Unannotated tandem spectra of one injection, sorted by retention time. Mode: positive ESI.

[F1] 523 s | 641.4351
BEGIN PEAKS
641.4343=100
325.1994=15
639.4453=7
639.8842=6
639.3970=5
END PEAKS

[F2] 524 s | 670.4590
BEGIN PEAKS
670.4583=100
667.5142=5
668.4059=4
667.4240=4
668.5227=4
117.0910=3
668.4576=2
END PEAKS

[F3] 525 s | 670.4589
BEGIN PEAKS
670.4583=100
667.4128=5
667.5117=2
668.4201=2
365.1394=1
157.1030=1
668.3823=1
668.5215=1
325.1960=1
563.3879=1
447.3009=1
313.2063=1
END PEAKS

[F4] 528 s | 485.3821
BEGIN PEAKS
485.3842=100
483.3421=7
END PEAKS

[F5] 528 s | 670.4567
BEGIN PEAKS
670.4583=100
667.4170=2
117.0915=2
667.5099=2
505.3306=2
668.4049=2
447.2908=2
407.2100=1
563.3859=1
389.2595=1
667.4619=1
186.1241=1
668.5221=1
END PEAKS

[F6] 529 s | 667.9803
BEGIN PEAKS
665.4882=100
117.0914=76
175.1331=73
447.2950=71
664.4702=66
337.0952=62
157.0996=60
365.1366=50
563.3740=49
389.2519=48
505.3259=47
621.4249=41
665.3958=39
END PEAKS

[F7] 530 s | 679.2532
BEGIN PEAKS
365.1368=100
337.1064=53
366.1399=28
338.1093=8
END PEAKS

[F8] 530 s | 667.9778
BEGIN PEAKS
505.3309=100
389.2516=73
117.0919=71
665.4931=69
666.4617=58
407.2064=57
331.2106=50
337.1115=44
665.3773=41
END PEAKS

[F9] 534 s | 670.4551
BEGIN PEAKS
670.4570=100
667.4121=7
668.4276=5
337.0978=3
197.0115=3
215.0201=3
667.5059=3
668.4904=3
459.3182=3
407.2041=2
END PEAKS

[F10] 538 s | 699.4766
BEGIN PEAKS
699.4781=100
117.0914=2
337.1059=1
389.2514=1
563.3835=1
505.3371=1
447.2932=1
331.2117=1
696.4803=1
621.4172=1
349.1854=1
384.3291=1
697.4898=1
401.2333=1
END PEAKS

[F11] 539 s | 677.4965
BEGIN PEAKS
365.1358=100
337.1051=48
366.1399=19
338.1077=12
117.0910=8
175.1327=6
137.1073=5
157.1219=4
END PEAKS

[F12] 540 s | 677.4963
BEGIN PEAKS
365.1362=100
337.1044=45
366.1397=23
117.0916=11
175.1331=7
338.1065=7
115.0765=7
157.1220=5
108.0844=5
99.0802=4
END PEAKS

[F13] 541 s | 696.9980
BEGIN PEAKS
694.4578=100
447.2863=73
695.4874=63
157.1077=59
693.4485=59
117.0931=58
331.2087=52
115.0739=46
621.4194=42
389.2484=36
337.1010=34
175.1330=29
233.1702=28
313.1995=28
END PEAKS

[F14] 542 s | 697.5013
BEGIN PEAKS
384.3252=100
401.3534=69
389.2528=50
337.1061=48
665.5961=42
175.1354=41
694.4603=36
117.0915=36
447.2869=30
695.4686=27
506.3413=26
233.1781=24
505.3442=23
622.4307=23
END PEAKS

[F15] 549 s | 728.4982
BEGIN PEAKS
728.4974=100
724.9663=5
186.1245=2
175.1333=2
725.4503=2
505.3373=1
117.0893=1
679.4714=1
447.2932=1
215.1405=1
725.5867=1
END PEAKS

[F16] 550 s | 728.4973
BEGIN PEAKS
728.4989=100
505.3381=2
725.4789=2
724.9678=1
563.3748=1
447.2902=1
233.1734=1
726.4783=1
389.2465=1
157.1082=1
117.0898=1
621.4187=1
215.1525=1
725.9783=1
END PEAKS

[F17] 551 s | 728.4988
BEGIN PEAKS
728.4981=100
505.3360=2
447.2904=1
389.2564=1
117.0901=1
563.3766=1
621.4221=1
506.3442=1
186.1250=1
724.9735=1
175.1321=1
390.2577=1
679.4526=1
725.4062=1
END PEAKS

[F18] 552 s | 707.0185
BEGIN PEAKS
365.1371=100
117.0910=58
108.0857=43
115.0752=34
157.1226=32
87.0447=32
175.1324=32
366.1380=26
233.1754=19
99.0796=14
137.1071=12
166.1251=10
367.2719=9
337.1114=9
END PEAKS

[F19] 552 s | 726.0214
BEGIN PEAKS
723.3878=100
447.2950=90
505.3337=82
389.2493=63
724.3975=60
621.4224=54
157.1039=50
679.4561=43
175.1356=42
337.1040=39
313.1979=38
724.4697=34
331.2109=33
563.3801=31
END PEAKS

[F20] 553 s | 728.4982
BEGIN PEAKS
728.4988=100
337.1063=3
447.2976=1
338.1060=1
389.2503=1
621.4241=1
505.3398=1
563.3766=1
331.2142=1
186.1251=1
157.1044=1
564.3801=1
175.1311=1
725.4779=1
END PEAKS

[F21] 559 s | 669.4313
BEGIN PEAKS
669.4293=100
667.4008=20
646.9219=9
646.4353=8
646.4008=7
365.1336=7
END PEAKS

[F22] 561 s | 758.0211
BEGIN PEAKS
758.0211=100
756.5032=3
755.4661=2
563.3743=2
447.2970=2
389.2495=1
505.3336=1
621.4117=1
680.4582=1
157.1258=1
186.1261=1
679.4569=1
END PEAKS

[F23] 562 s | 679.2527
BEGIN PEAKS
365.1361=100
337.1053=46
366.1392=24
338.1107=13
677.4521=5
367.1465=4
END PEAKS

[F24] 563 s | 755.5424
BEGIN PEAKS
505.3312=100
117.0913=65
447.2951=61
389.2511=50
175.1319=44
621.4231=43
186.1264=38
737.4979=36
563.3859=35
337.1096=34
157.1063=33
233.1757=31
679.4746=27
331.2096=27
END PEAKS

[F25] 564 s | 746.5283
BEGIN PEAKS
447.2932=100
389.2511=93
505.3362=87
563.3795=67
117.0911=64
621.4218=63
679.4622=47
186.1249=39
175.1324=38
115.0774=35
564.3809=33
157.1036=32
233.1734=32
157.1227=31
END PEAKS

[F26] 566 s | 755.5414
BEGIN PEAKS
505.3388=100
447.2914=94
563.3751=88
389.2500=83
233.1740=64
679.4651=60
115.0748=59
175.1339=55
157.1212=53
331.2112=51
337.1132=50
117.0921=46
621.4139=46
390.2584=38
END PEAKS

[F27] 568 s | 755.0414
BEGIN PEAKS
563.3754=100
117.0922=99
337.1082=88
389.2500=77
447.2928=62
157.1024=60
505.3249=57
448.2997=51
679.4631=41
503.3254=40
564.3854=40
621.4225=38
END PEAKS

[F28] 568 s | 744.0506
BEGIN PEAKS
742.4968=100
117.0911=48
389.2513=47
447.2924=47
505.3329=44
679.4598=40
115.0754=35
563.3760=32
621.4156=29
175.1312=26
387.2390=26
445.2739=23
186.1234=22
331.2070=21
END PEAKS

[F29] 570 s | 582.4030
BEGIN PEAKS
582.4046=100
579.3488=12
558.0177=9
580.3625=5
580.4543=3
END PEAKS

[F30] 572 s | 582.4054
BEGIN PEAKS
582.4029=100
579.3403=15
558.0133=10
580.3599=6
END PEAKS

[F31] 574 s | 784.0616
BEGIN PEAKS
505.3351=100
117.0913=81
389.2528=77
175.1311=66
679.4660=62
563.3824=57
186.1239=55
621.4219=54
157.1015=49
215.1471=44
447.2941=42
737.5112=39
506.3374=38
738.5116=35
END PEAKS

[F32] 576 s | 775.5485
BEGIN PEAKS
447.2932=100
389.2506=97
505.3360=93
563.3779=83
117.0908=80
621.4215=69
175.1334=62
679.4647=53
737.5030=50
448.2963=44
233.1745=43
331.2081=41
313.1971=41
157.1039=40
END PEAKS

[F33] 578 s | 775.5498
BEGIN PEAKS
447.2934=100
389.2518=95
117.0913=86
505.3370=83
563.3757=77
621.4176=71
115.0754=69
679.4588=59
175.1325=59
157.1045=47
737.5050=46
233.1758=38
331.2077=35
445.2787=30
END PEAKS

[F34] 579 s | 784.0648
BEGIN PEAKS
505.3391=100
389.2518=91
447.2891=89
117.0909=66
563.3795=61
331.2073=60
737.5058=60
233.1743=54
621.4192=54
679.4463=52
561.3635=51
337.1049=50
215.1342=45
157.1164=41
END PEAKS

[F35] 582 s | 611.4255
BEGIN PEAKS
611.4248=100
423.3591=10
424.3673=4
609.3575=3
261.1124=3
END PEAKS

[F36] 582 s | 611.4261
BEGIN PEAKS
611.4236=100
423.3632=10
424.3712=4
609.4637=3
END PEAKS

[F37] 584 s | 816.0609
BEGIN PEAKS
816.0630=100
814.5531=6
337.1050=3
389.2576=2
447.2859=2
117.0912=1
505.3362=1
634.5784=1
679.4587=1
175.1314=1
186.1261=1
313.2043=1
390.2567=1
795.5370=1
END PEAKS

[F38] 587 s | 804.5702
BEGIN PEAKS
117.0906=100
447.2935=95
505.3358=93
621.4175=81
389.2509=80
563.3781=72
679.4589=68
175.1332=66
157.1213=53
115.0763=52
737.5026=49
233.1737=44
157.1048=37
622.4222=37
END PEAKS

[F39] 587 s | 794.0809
BEGIN PEAKS
117.0904=100
108.0861=89
175.1339=84
157.1219=50
233.1734=46
137.1064=44
115.0755=31
87.0455=25
99.0794=21
166.1282=19
291.2180=18
425.3113=17
367.2681=15
116.0790=11
END PEAKS

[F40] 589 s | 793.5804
BEGIN PEAKS
108.0862=100
117.0913=92
175.1324=67
115.0749=44
157.1223=41
233.1735=37
137.1071=33
87.0440=24
166.1279=22
99.0811=21
291.2190=17
367.2667=14
159.1354=10
425.3130=9
END PEAKS

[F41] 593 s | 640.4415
BEGIN PEAKS
640.4454=100
337.1035=5
273.7627=3
END PEAKS

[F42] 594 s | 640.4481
BEGIN PEAKS
640.4474=100
640.9452=59
END PEAKS

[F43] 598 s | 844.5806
BEGIN PEAKS
844.5833=100
157.1038=3
621.4144=3
563.3768=3
505.3434=2
447.2998=2
737.5015=2
337.1006=2
679.4659=1
338.1121=1
END PEAKS

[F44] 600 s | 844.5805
BEGIN PEAKS
844.5815=100
117.0884=2
447.2952=2
389.2488=2
621.4130=2
233.1732=1
737.5031=1
337.1062=1
331.2102=1
795.5507=1
185.1163=1
563.3704=1
273.1894=1
506.3377=1
END PEAKS

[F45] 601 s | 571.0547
BEGIN PEAKS
571.0516=100
568.4893=4
249.0610=4
232.1161=4
174.0704=4
569.3779=4
END PEAKS

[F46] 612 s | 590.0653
BEGIN PEAKS
590.0649=100
174.0723=4
203.0923=3
389.2498=2
204.0900=2
261.1325=2
232.1134=2
249.0613=2
409.2638=2
505.3325=1
447.2977=1
563.3966=1
233.1096=1
247.0471=1
END PEAKS

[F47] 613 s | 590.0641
BEGIN PEAKS
590.0657=100
174.0733=5
203.0932=4
249.0639=3
175.0703=3
232.1144=3
539.2754=2
423.1940=2
99.0799=2
175.1320=2
204.0889=2
447.2954=1
117.0899=1
365.1549=1
END PEAKS

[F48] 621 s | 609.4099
BEGIN PEAKS
609.4108=100
262.1333=4
249.0670=3
261.1320=3
117.0906=3
END PEAKS

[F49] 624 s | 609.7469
BEGIN PEAKS
609.7467=100
505.3326=3
563.3752=3
203.0921=2
232.1113=2
174.0696=2
438.2920=1
233.1753=1
389.2452=1
447.2959=1
175.0702=1
380.7453=1
409.7684=1
262.1303=1
END PEAKS

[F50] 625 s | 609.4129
BEGIN PEAKS
609.4125=100
203.0912=3
232.1120=3
261.1361=2
505.3389=2
447.2953=2
175.0709=2
155.0794=2
174.0697=2
389.2472=2
233.1113=1
371.2399=1
331.2062=1
423.1918=1
END PEAKS

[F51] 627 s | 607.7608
BEGIN PEAKS
232.1150=100
203.0925=86
389.2495=58
174.0713=55
563.3781=52
155.0773=43
175.0700=41
262.1295=37
313.1953=37
117.0917=34
409.2606=34
204.0904=33
351.2290=30
505.3299=30
END PEAKS

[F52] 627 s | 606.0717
BEGIN PEAKS
438.7914=100
117.0900=92
447.2887=85
389.2512=76
496.3290=71
409.7697=71
174.0720=67
467.8116=57
380.2438=54
203.0935=54
380.7468=51
505.3344=51
467.3112=50
155.0758=47
END PEAKS

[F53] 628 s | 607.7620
BEGIN PEAKS
232.1132=100
505.3362=63
447.2866=62
174.0715=59
203.0904=56
389.2495=52
563.3784=49
175.1345=42
261.1337=38
249.0561=37
117.0914=35
204.0902=35
380.7436=34
328.1817=34
END PEAKS

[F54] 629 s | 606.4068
BEGIN PEAKS
447.2891=100
174.0721=93
232.1162=92
313.2002=80
380.7439=78
203.0899=78
204.0899=67
389.2506=67
175.0687=66
409.7729=65
505.3386=60
117.0917=55
157.1015=55
438.7855=53
END PEAKS

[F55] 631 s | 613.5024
BEGIN PEAKS
613.5017=100
610.0811=14
610.4144=8
610.7482=5
108.0868=2
609.7543=2
87.0434=2
505.3358=1
115.0760=1
117.0904=1
447.2969=1
99.0790=1
611.0801=1
609.4180=1
END PEAKS

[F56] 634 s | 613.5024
BEGIN PEAKS
613.5015=100
610.0803=20
610.4162=12
108.0849=8
117.0923=8
447.2912=7
157.1239=6
137.1067=6
609.7502=6
233.1744=5
115.0752=5
389.2518=5
87.0421=5
563.3769=4
END PEAKS

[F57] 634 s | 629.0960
BEGIN PEAKS
629.0939=100
117.0929=4
563.3613=3
621.4269=3
505.3337=3
389.2471=3
438.2892=2
447.2909=2
409.2636=2
END PEAKS

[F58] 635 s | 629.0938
BEGIN PEAKS
629.0939=100
447.2914=4
389.2550=3
505.3278=2
563.3712=2
621.4165=2
626.0370=2
286.8811=2
409.2728=2
438.2906=2
438.7872=2
342.2163=1
583.3959=1
350.2202=1
END PEAKS

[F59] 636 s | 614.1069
BEGIN PEAKS
108.0863=100
117.0912=66
563.3716=50
137.1065=48
447.2912=43
389.2519=42
175.1322=42
505.3340=41
87.0457=31
166.1270=30
157.1232=25
115.0747=24
233.1735=20
99.0810=19
END PEAKS

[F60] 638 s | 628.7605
BEGIN PEAKS
628.7590=100
447.2932=3
621.4210=3
155.0791=3
203.0914=2
117.0917=2
380.2460=2
389.2516=2
174.0726=2
505.3374=2
261.1371=2
351.2229=2
409.2709=1
232.1157=1
END PEAKS

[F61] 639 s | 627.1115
BEGIN PEAKS
624.0344=100
625.0356=10
542.0120=9
623.0329=9
621.4180=7
232.1143=7
174.0721=6
467.3073=6
389.2545=5
438.7961=4
380.2477=4
505.3388=4
175.1328=4
447.2930=4
END PEAKS

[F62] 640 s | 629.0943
BEGIN PEAKS
629.0947=100
389.2523=3
447.2938=3
621.4200=2
409.2664=2
505.3365=2
448.3018=2
313.1962=2
563.3766=1
525.3505=1
175.1325=1
203.0968=1
496.3299=1
331.2086=1
END PEAKS

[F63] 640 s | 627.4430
BEGIN PEAKS
624.0325=100
625.0372=19
542.0085=11
232.1147=9
621.4217=8
389.2512=8
447.2933=6
505.3362=6
560.0225=6
409.2695=6
155.0792=5
174.0724=5
203.0911=5
563.3747=5
END PEAKS

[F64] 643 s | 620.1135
BEGIN PEAKS
540.0062=100
558.0170=38
477.9894=35
475.9945=21
393.9707=18
455.9884=17
415.9724=15
413.9771=13
541.0073=11
331.9543=9
351.9594=7
289.9425=5
353.9575=4
559.0248=4
END PEAKS

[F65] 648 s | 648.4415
BEGIN PEAKS
648.4415=100
337.1037=34
447.2905=4
338.1053=3
496.3237=3
409.2708=2
380.2443=2
496.8168=2
563.3865=2
505.3383=2
389.2632=2
525.3438=2
438.7827=2
467.3099=2
END PEAKS

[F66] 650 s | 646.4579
BEGIN PEAKS
337.1041=100
467.3109=68
438.2856=62
505.3369=52
174.0705=52
563.3781=49
447.2941=45
203.0909=45
409.2705=44
389.2523=43
380.2454=42
117.0905=37
496.3289=36
621.4352=34
END PEAKS

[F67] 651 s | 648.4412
BEGIN PEAKS
648.4417=100
337.1051=13
409.2678=3
447.2948=3
467.3106=3
438.2867=3
621.4170=3
563.3675=3
380.2448=3
389.2522=2
505.3295=2
117.0905=2
622.4301=2
174.0716=2
END PEAKS

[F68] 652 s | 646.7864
BEGIN PEAKS
337.1057=100
447.2903=60
563.3745=51
505.3294=51
389.2539=47
438.2903=42
409.2700=41
525.3534=37
467.3084=36
380.2474=35
117.0909=34
621.4255=33
232.1153=33
203.0917=30
END PEAKS

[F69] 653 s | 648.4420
BEGIN PEAKS
648.4421=100
337.1052=8
621.4188=4
447.2937=3
389.2505=3
496.3297=3
117.0909=3
563.3787=3
467.3102=3
409.2683=2
380.2450=2
505.3352=2
157.1002=2
438.7933=2
END PEAKS

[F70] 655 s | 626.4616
BEGIN PEAKS
623.0322=100
624.0338=23
541.0077=11
END PEAKS

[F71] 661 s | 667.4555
BEGIN PEAKS
667.4543=100
174.0706=7
447.2947=5
505.3352=5
554.3641=4
175.1345=4
END PEAKS

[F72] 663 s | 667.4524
BEGIN PEAKS
667.4528=100
621.4162=4
447.2930=4
438.2880=4
380.7498=3
409.7715=3
232.1102=3
408.2612=3
563.3806=3
496.3336=3
380.2493=3
389.2514=3
409.2715=2
525.3610=2
END PEAKS

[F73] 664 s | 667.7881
BEGIN PEAKS
667.7889=100
505.3317=5
621.4269=4
438.2851=4
447.2905=4
563.3817=4
389.2500=4
409.2611=3
467.3114=3
496.8329=3
525.3469=3
117.0900=3
467.8068=3
380.2497=2
END PEAKS

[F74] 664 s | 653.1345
BEGIN PEAKS
337.1034=100
338.1100=15
108.0845=13
117.0904=12
137.1044=10
115.0749=9
175.1340=8
447.2925=8
649.7725=7
233.1757=6
505.3304=6
389.2496=6
563.3769=5
157.1228=5
END PEAKS

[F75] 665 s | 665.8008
BEGIN PEAKS
621.4122=100
563.3798=91
389.2501=88
380.2484=69
505.3310=65
409.2688=63
447.2967=55
438.2859=54
186.1257=52
409.7713=51
175.1321=46
117.0899=42
663.4688=41
351.2285=41
END PEAKS

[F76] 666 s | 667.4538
BEGIN PEAKS
667.4538=100
438.2886=6
447.2946=5
409.2643=4
563.3831=4
467.3087=4
505.3326=4
389.2514=4
621.4174=4
380.2407=3
496.3283=3
467.8106=2
400.2635=2
117.0920=2
END PEAKS

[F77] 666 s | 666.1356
BEGIN PEAKS
438.2892=100
563.3754=89
447.2970=84
505.3316=75
621.4179=74
409.2682=73
467.3102=70
467.8113=63
389.2495=60
380.2469=55
496.3267=51
117.0916=49
409.7694=47
496.8229=42
END PEAKS

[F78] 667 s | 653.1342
BEGIN PEAKS
337.1035=100
338.1076=18
108.0863=17
137.1062=16
447.2964=13
157.1227=12
175.1305=10
621.4185=9
389.2524=8
117.0902=8
99.0790=6
233.1764=6
115.0749=6
563.3759=6
END PEAKS

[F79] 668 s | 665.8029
BEGIN PEAKS
409.2687=100
389.2479=100
447.2924=99
117.0905=84
621.4185=84
496.3293=81
505.3371=77
467.3103=75
438.2857=66
467.8081=65
380.2478=55
563.3821=52
203.0918=50
371.2418=48
END PEAKS

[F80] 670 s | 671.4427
BEGIN PEAKS
668.1221=100
667.7888=93
668.4561=59
668.7923=28
667.4536=9
669.1229=9
END PEAKS

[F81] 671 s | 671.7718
BEGIN PEAKS
668.1234=100
668.4569=80
668.7906=37
669.1251=13
667.7905=12
669.4573=6
END PEAKS

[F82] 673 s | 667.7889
BEGIN PEAKS
667.7883=100
447.2952=4
438.2894=4
467.3105=4
389.2513=4
621.4218=4
409.2656=3
505.3350=3
496.3298=2
563.3779=2
467.8056=2
380.2487=2
117.0905=2
331.2128=2
END PEAKS

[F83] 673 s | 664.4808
BEGIN PEAKS
447.2961=100
621.4214=95
380.2449=92
505.3327=91
389.2543=88
409.2675=76
467.3068=71
438.2885=62
563.3776=57
117.0908=53
351.2260=48
467.8150=48
438.7882=46
157.1022=45
END PEAKS

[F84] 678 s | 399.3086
BEGIN PEAKS
399.3089=100
115.9638=14
133.9730=12
117.9619=9
118.9650=8
116.9737=7
END PEAKS

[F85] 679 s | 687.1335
BEGIN PEAKS
687.1376=100
467.3077=6
389.2490=6
438.2865=5
447.2895=4
438.7888=4
337.1017=4
621.4185=3
409.2598=3
679.4543=3
563.3790=3
380.7477=3
505.3347=3
175.1329=3
END PEAKS

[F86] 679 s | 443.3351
BEGIN PEAKS
443.3350=100
352.6779=26
353.6786=17
353.1786=15
354.1669=7
389.1633=6
315.1007=5
END PEAKS

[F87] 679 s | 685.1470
BEGIN PEAKS
409.2679=100
467.3080=75
438.2895=66
117.0901=56
563.3856=42
186.1223=41
380.2513=40
447.2923=40
505.3463=38
679.4493=35
621.4185=34
554.3666=34
525.8588=32
389.2497=31
END PEAKS

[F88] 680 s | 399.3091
BEGIN PEAKS
399.3083=100
116.9722=12
352.6847=10
115.9640=9
306.9800=6
END PEAKS

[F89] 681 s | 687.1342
BEGIN PEAKS
687.1356=100
467.3118=6
563.3796=5
679.4627=5
438.7895=4
409.2645=4
621.4182=4
438.2901=4
447.2949=4
371.2424=3
496.3311=3
380.2418=3
337.1037=3
505.3392=3
END PEAKS

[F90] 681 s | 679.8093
BEGIN PEAKS
365.1357=100
337.1033=65
366.1400=33
438.2863=17
447.2894=14
677.4113=14
380.2448=13
676.7850=12
467.3103=12
677.1241=11
117.0898=10
389.2525=10
409.2714=10
331.2099=9
END PEAKS

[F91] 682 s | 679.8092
BEGIN PEAKS
365.1358=100
337.1043=59
496.3299=28
438.2845=26
389.2485=26
366.1378=21
409.2670=20
447.2957=20
505.3365=15
338.1049=13
621.4238=13
117.0913=12
677.4195=12
467.3065=11
END PEAKS

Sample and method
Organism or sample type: Homo sapiens
Acquired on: maXis
Preparation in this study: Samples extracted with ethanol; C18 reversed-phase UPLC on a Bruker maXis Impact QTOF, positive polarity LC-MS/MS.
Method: C18 RP-UPLC maXis Impact positive mode
Material: skin swab
Clinical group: healthy late preterm infant
